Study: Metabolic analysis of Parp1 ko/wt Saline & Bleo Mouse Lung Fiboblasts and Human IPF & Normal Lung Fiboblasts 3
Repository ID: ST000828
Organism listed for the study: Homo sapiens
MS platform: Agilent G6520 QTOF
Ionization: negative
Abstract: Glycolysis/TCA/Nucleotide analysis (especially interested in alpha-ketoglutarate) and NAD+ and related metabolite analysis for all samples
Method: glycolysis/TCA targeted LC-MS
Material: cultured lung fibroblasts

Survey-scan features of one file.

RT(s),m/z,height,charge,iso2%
492,814.555,3.6e4,1,-
492,844.603,4.7e3,-,-
495,383.242,1.7e4,1,-
496,782.496,2.5e4,1,-
496,816.572,1.4e4,1,-
498,791.552,9.8e3,-,-
499,784.509,1.4e4,1,-
500,786.528,1.3e5,1,-
501,788.544,4.1e5,1,12
504,774.529,7.0e3,1,-
506,760.512,8.5e4,1,19
507,758.496,1.4e4,1,-
510,269.077,6.3e3,-,-
511,267.073,3.4e5,-,-
512,732.480,1.3e4,1,-
513,535.152,2.0e4,1,-
513,242.176,1.8e4,1,-
515,734.495,9.1e3,1,11
517,305.046,1.0e4,-,-
517,539.137,5.4e3,-,-
519,268.076,4.1e4,-,-
521,303.049,2.7e4,1,-
523,180.066,3.6e4,1,-
528,483.115,4.0e4,1,-
528,482.118,9.8e3,-,-
528,248.972,5.4e3,-,-
529,353.232,7.2e3,-,-
531,392.087,1.9e4,1,7
532,352.120,4.2e3,1,-
532,389.207,3.9e3,1,41
548,628.174,1.2e4,1,13
552,1124.620,4.5e3,1,50
553,751.075,1.7e4,-,-
554,124.006,1.7e6,1,5
554,249.021,1.1e5,1,10
554,999.107,2.1e4,1,47
554,501.046,1.5e4,-,-
554,1125.122,1.2e4,1,31
554,500.051,1.1e4,-,-
554,374.035,8.1e3,1,18
554,626.061,7.2e3,1,-
554,1186.628,6.7e3,-,-
554,1061.612,6.3e3,2,-
554,877.091,5.8e3,1,19
555,1187.626,8.9e3,1,-
556,752.077,3.9e3,1,16
557,874.093,6.2e4,1,38
557,749.078,5.2e4,1,-
557,79.957,9.0e3,1,6
557,1063.110,3.7e3,2,-
558,499.049,7.5e4,-,-
558,624.063,2.7e4,1,-
558,1124.122,2.2e4,-,-
558,1187.127,4.9e3,1,-
561,190.053,5.0e3,1,-
567,369.227,6.5e3,-,-
569,166.017,1.2e4,1,-
575,207.068,3.9e3,-,-
577,248.971,7.1e3,-,-
578,118.050,1.4e4,-,-
579,469.099,3.9e4,1,5
580,271.003,7.3e3,-,-
583,468.102,9.2e3,-,-
584,131.082,1.5e4,1,-
589,174.087,1.6e4,-,-
591,128.036,1.0e4,-,-
594,145.061,3.1e5,-,-
594,127.050,2.6e4,-,-
597,146.064,2.0e4,1,-
614,248.972,7.2e3,-,-
618,125.001,4.0e3,-,-
626,249.033,4.9e3,-,-
630,313.118,4.3e3,1,-
634,465.101,4.0e3,1,-
641,202.052,5.9e3,-,-
641,429.110,3.6e3,1,-
645,154.061,3.4e4,-,-
646,114.020,4.4e3,-,-
648,140.011,7.0e3,-,-
649,572.297,6.0e3,1,-
650,214.048,1.3e5,1,-
650,701.189,1.4e4,1,41
650,451.085,5.6e3,-,-
651,524.298,5.2e4,1,6
653,570.281,7.0e3,1,-
654,131.045,4.1e4,-,-
654,272.006,1.9e4,-,-
655,568.266,1.1e4,1,-
655,274.005,7.2e3,1,-
656,329.964,4.8e3,-,-
656,546.280,4.5e3,1,-
656,444.258,3.9e3,-,-
657,113.035,7.6e3,-,-
659,443.255,1.3e4,-,-
660,522.282,1.1e4,1,-
660,445.253,5.0e3,-,-
661,247.040,1.7e4,1,42
662,544.267,1.1e4,1,-
662,261.056,4.5e3,-,-
663,955.971,3.2e5,-,-
663,855.976,8.3e3,1,38
664,957.968,1.0e5,1,-
666,496.266,4.6e3,1,-
667,300.038,8.3e3,-,-
668,956.974,6.0e4,-,-
670,199.037,3.9e4,1,-
670,221.012,3.9e4,1,7
670,187.042,1.6e4,1,-
670,298.989,1.5e4,-,-
670,152.883,4.4e3,-,-
670,186.045,4.0e3,-,-
671,293.032,1.3e4,1,-
671,256.995,4.6e3,-,-
673,94.924,5.3e3,-,-
673,150.886,4.1e3,-,-
674,270.797,8.3e3,-,-
675,1010.025,2.8e4,1,6
675,268.800,1.3e4,-,-
675,266.803,8.2e3,-,-
675,201.041,4.7e3,1,-
675,254.079,4.6e3,-,-
675,89.024,4.6e3,-,-
675,326.758,3.7e3,-,-
676,92.927,8.4e3,-,-
676,560.590,3.6e3,-,-
677,171.027,1.1e4,-,-
677,146.982,1.0e4,1,31
678,218.103,5.9e4,1,-
678,189.040,2.1e4,1,-
685,128.035,2.9e4,-,-
688,185.994,5.4e3,-,-
689,152.995,5.2e3,-,-
689,210.038,4.2e3,1,-
690,201.037,5.3e3,-,-
700,185.025,5.0e3,-,-
708,116.972,2.0e4,-,-
708,280.977,6.0e3,1,-
710,306.025,3.7e3,-,-
711,59.014,3.8e4,-,-
711,551.029,8.0e3,-,-
714,362.980,1.0e4,-,-
714,633.030,4.6e3,1,-
716,141.016,2.0e5,-,-
716,305.022,3.1e4,-,-
716,387.024,2.5e4,1,4
716,444.982,6.7e3,-,-
717,469.027,1.3e4,1,-
718,217.003,3.6e3,-,-
719,118.969,7.4e3,-,-
719,526.984,4.7e3,-,-
722,223.019,1.9e4,-,-
724,142.019,1.1e4,-,-
724,410.985,4.3e3,-,-
731,345.014,6.8e3,1,-
732,207.068,5.1e3,-,-
735,175.042,1.1e4,-,-
736,427.016,3.9e3,1,-
738,217.008,3.7e3,-,-
744,469.095,6.9e3,1,-
747,217.016,3.7e3,-,-
751,135.029,1.5e4,1,-
759,225.085,3.9e3,1,-
762,246.980,3.7e3,-,-
768,450.092,3.2e4,-,-
769,451.089,1.4e5,1,5
770,245.042,2.6e4,1,10
778,195.050,6.4e3,1,-
782,437.073,4.0e3,1,-
783,165.040,6.0e3,-,-
790,308.097,5.6e3,1,-
796,226.996,6.0e4,-,-
796,112.987,1.1e4,1,-
796,191.020,6.0e3,1,-
796,111.008,5.0e3,-,-
797,208.985,1.2e4,1,33
797,181.009,4.4e3,-,-
798,228.993,2.2e4,-,-
798,99.008,1.8e4,1,-
798,129.018,8.6e3,1,-
798,228.004,6.9e3,-,-
798,152.028,3.9e3,-,-
798,87.008,3.6e3,-,-
799,173.008,2.1e4,1,-
799,142.998,2.0e4,-,-
799,226.012,9.8e3,-,-
799,57.035,3.9e3,-,-
800,175.024,8.3e4,1,2
801,115.003,5.9e3,-,-
803,151.025,5.0e4,-,-
805,176.983,4.2e3,-,-
811,324.092,8.8e3,-,-
827,437.072,7.8e3,-,-
827,217.003,3.9e3,-,-
833,695.463,3.6e3,1,-
840,146.045,6.8e3,-,-
851,671.464,3.9e3,1,-
852,673.479,4.2e3,-,-
853,211.970,7.8e3,-,-
853,175.031,5.4e3,-,-
856,236.014,5.2e3,1,-
858,331.012,1.6e4,1,-
858,486.031,8.2e3,1,6
858,464.049,4.5e3,1,-
859,132.030,2.5e5,1,1
859,287.049,6.4e4,1,2
859,167.020,2.7e4,-,-
859,154.011,2.2e4,1,-
859,309.030,1.6e4,-,-
859,115.003,1.2e4,1,-
859,442.067,1.0e4,1,5
859,214.032,4.8e3,1,-
859,114.019,4.5e3,-,-
860,189.988,9.6e3,-,-
862,88.040,7.1e3,-,-
866,345.026,9.5e3,-,-
867,323.046,1.4e4,1,-
868,301.064,3.2e4,1,3
869,514.062,3.8e3,1,-
872,645.447,9.2e3,1,-
874,146.045,4.3e5,1,1
874,315.080,6.8e4,1,-
874,102.055,5.1e3,-,-
875,128.035,4.6e4,-,-
875,359.043,1.6e4,1,-
875,528.078,5.7e3,1,-
875,228.047,5.2e3,1,-
876,168.027,3.8e4,1,1
876,337.061,2.9e4,1,-
880,204.004,1.5e4,1,38
880,647.462,4.6e3,1,11
882,225.986,6.6e3,-,-
890,160.061,1.0e4,1,-
901,218.034,7.9e3,-,-
902,168.041,3.5e4,1,1
902,242.079,2.0e4,1,-
937,445.051,1.6e4,1,-
938,320.091,6.1e3,1,-
938,288.119,5.8e3,-,-
939,140.011,1.1e5,-,-
939,303.012,1.5e4,1,-
939,78.959,1.4e4,-,-
939,281.030,1.2e4,-,-
939,197.969,8.5e3,-,-
939,318.985,8.5e3,1,-
939,217.990,5.7e3,-,-
939,203.067,5.4e3,-,-
940,274.104,1.0e4,1,-
940,444.030,6.1e3,-,-
941,387.116,3.7e3,1,-
947,437.073,2.5e4,-,-
949,419.062,4.6e4,1,-
953,418.066,1.1e4,-,-
954,455.083,7.2e3,1,6
955,436.076,5.9e3,-,-
957,438.076,4.5e3,-,-
973,386.016,4.0e3,-,-
975,128.034,4.3e3,-,-
977,309.076,3.8e3,-,-
978,328.057,4.2e4,-,-
979,635.140,2.0e4,1,15
979,272.088,1.9e4,-,-
980,306.076,4.9e5,1,6
980,673.095,7.0e3,1,25
980,657.122,5.9e3,1,17
981,651.114,1.3e4,1,22
981,346.030,3.6e3,1,-
983,329.060,5.7e3,-,-
983,143.045,4.6e3,-,-
984,344.031,2.7e4,1,-
985,401.989,4.9e3,-,-
993,248.972,8.9e3,1,-
996,309.099,5.2e3,-,-
1008,172.957,4.3e3,-,-
1012,174.040,1.7e4,-,-
1013,161.045,3.7e3,-,-
1014,187.097,3.7e3,1,-
1016,147.029,1.3e4,1,-
1020,613.137,1.0e4,1,7
1022,135.028,1.8e4,-,-
1022,172.968,4.1e3,-,-
1023,133.013,1.6e5,1,-
1023,71.014,7.1e3,-,-
1024,115.003,3.5e4,1,-
1024,629.132,4.5e3,1,7
1025,275.021,4.8e3,1,-
1027,586.093,2.4e4,1,6
1027,300.048,5.5e3,1,-
1031,332.043,4.3e3,1,11
1031,459.028,4.0e3,1,-
1032,229.011,5.2e4,1,-
1033,138.979,5.2e3,-,-
1034,96.969,1.2e4,-,-
1034,171.005,1.1e4,1,-
1036,265.041,1.2e4,-,-
1036,489.039,7.6e3,-,-
1036,326.981,4.1e3,1,-
1039,289.031,2.7e4,-,-
1039,357.086,5.1e3,-,-
1041,549.059,4.6e3,1,-
1041,784.146,4.2e3,-,-
1042,199.000,4.2e3,-,-
1043,259.021,1.3e5,1,-
1043,519.050,1.3e4,1,-
1043,394.944,3.9e3,-,-
1044,606.072,8.1e4,1,6
1044,356.990,1.3e4,1,10
1044,261.036,4.3e3,-,-
1045,332.953,6.6e3,1,-
1045,302.532,6.4e3,-,-
1045,628.054,5.9e3,1,-
1045,557.006,5.3e3,-,-
1046,290.033,6.4e3,1,10
1046,146.045,4.8e3,-,-
1046,316.980,4.2e3,-,-
1048,644.029,9.8e3,1,15
1048,168.990,3.9e3,-,-
1051,322.043,2.6e4,-,-
1051,587.027,5.6e3,-,-
1052,565.046,6.0e4,1,6
1052,603.002,9.7e3,-,-
1053,425.078,1.2e4,1,13
1057,346.054,8.6e4,1,2
1057,419.989,4.3e3,-,-
1058,275.087,1.9e4,1,2
1059,323.028,4.7e4,1,3
1062,444.029,6.5e3,-,-
1062,254.981,4.2e3,-,-
1063,421.001,3.9e3,-,-
1081,174.946,1.9e4,-,-
1081,216.927,9.1e3,-,-
1082,314.902,3.9e3,-,-
1083,198.917,4.0e3,-,-
1084,194.946,1.2e4,-,-
1084,176.936,9.7e3,-,-
1084,352.859,4.4e3,-,-
1086,214.892,4.2e3,-,-
1089,232.901,1.8e4,-,-
1089,368.833,5.6e3,-,-
1090,466.809,5.1e3,-,-
1091,330.877,8.9e3,-,-
1092,170.901,4.1e3,-,-
1098,991.484,5.9e3,1,-
1099,991.882,4.0e3,-,-
1100,991.683,5.8e3,1,-
1100,991.284,4.5e3,1,-
1101,826.235,3.8e3,-,-
1103,747.073,4.8e3,-,-
1105,134.894,1.1e4,-,-
1105,785.027,6.4e3,1,29
1106,305.067,2.7e4,2,-
1106,136.891,3.9e3,-,-
1106,272.087,3.7e3,1,-
1107,611.143,1.4e5,1,15
1108,649.098,4.8e4,1,22
1108,671.080,7.8e3,1,23
1109,687.053,1.5e4,1,28
1109,633.124,1.1e4,-,-
1109,725.010,6.1e3,1,41
1109,709.037,4.3e3,1,33
1117,362.049,5.4e4,1,3
1118,400.005,9.3e3,1,13
1137,369.020,5.9e3,-,-
1137,420.971,5.4e3,-,-
1138,384.994,3.2e4,-,-
1139,347.038,1.4e5,1,2
1139,733.040,6.5e3,1,16
1139,422.960,4.4e3,1,19
1140,695.084,8.6e3,1,7
1140,458.926,6.5e3,-,-
1141,385.997,4.4e3,-,-
1141,460.923,3.8e3,1,-
1158,191.019,1.1e5,1,2
1158,228.977,6.6e3,-,-
1158,111.008,5.8e3,1,-
1159,197.039,1.4e4,-,-
1159,302.908,4.0e3,-,-
1160,271.999,5.3e3,-,-
1161,217.002,3.7e3,-,-
1164,173.004,4.6e3,-,-
1189,980.016,9.2e5,1,4
1189,880.020,1.1e4,1,-
1189,1030.011,5.4e3,-,-
1192,156.990,6.6e3,-,-
1204,463.976,4.5e3,-,-
1206,426.020,1.3e4,1,-
1239,338.988,7.5e3,1,-
1241,376.943,4.6e3,-,-
1354,247.040,4.6e3,1,-
1421,232.923,6.2e3,-,-
1472,175.042,5.9e3,-,-
1483,217.002,3.8e3,-,-
1578,210.927,3.9e3,-,-
1581,258.920,3.7e3,-,-
1590,208.934,6.7e3,-,-
1610,172.957,2.2e4,-,-
1613,154.946,1.1e4,-,-
1636,256.236,4.9e3,-,-
1700,217.002,3.9e3,-,-
1782,682.588,3.7e3,-,-
1796,684.600,3.6e3,-,-
